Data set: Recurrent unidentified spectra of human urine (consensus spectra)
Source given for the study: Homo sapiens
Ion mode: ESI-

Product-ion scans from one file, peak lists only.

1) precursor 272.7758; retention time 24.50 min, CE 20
272.7754	100
238.0771	6
229.1593	3
216.0281	1
193.0864	3
193.0502	5
126.9044	18
116.9275	1
112.9845	1
99.9246	1

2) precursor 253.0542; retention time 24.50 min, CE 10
253.0539	100
184.8958	2
173.0970	1
173.0241	1
138.8900	2
116.9280	2
79.9570	1

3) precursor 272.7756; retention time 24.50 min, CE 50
272.7751	13
230.1182	3
159.0445	13
146.0362	4
135.0440	3
126.9043	100
116.9273	3
99.9247	5
96.9591	5
79.9563	3

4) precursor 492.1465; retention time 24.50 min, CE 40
492.1453	100
457.1766	8
455.1792	15
238.8547	2
215.9045	3
201.8889	3
164.8361	17
162.8387	5
94.9248	5
92.9277	4

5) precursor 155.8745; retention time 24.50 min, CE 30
155.8738	21
57.9755	100

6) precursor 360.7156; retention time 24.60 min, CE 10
361.1665	1
360.7146	100

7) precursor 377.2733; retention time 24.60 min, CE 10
377.2722	100
356.9788	4
308.9157	25
308.8454	29
292.9826	23
240.9282	52
172.8704	36
134.8937	23
112.9845	4
104.9531	29

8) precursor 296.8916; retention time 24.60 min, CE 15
238.8357	8
229.0388	6
228.9030	15
170.9440	7
160.9154	7
102.9567	48
92.9279	100

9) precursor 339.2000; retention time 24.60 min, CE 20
339.1995	100
271.2273	1
112.9845	1

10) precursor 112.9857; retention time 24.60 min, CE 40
68.9956	100

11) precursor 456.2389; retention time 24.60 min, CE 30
430.2578	93
428.2418	3
412.2472	100
410.2317	6
394.2369	9
138.8906	4
99.9256	7
83.9306	33

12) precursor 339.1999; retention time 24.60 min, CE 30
339.1995	100
187.0062	1
183.0114	1
112.9844	1
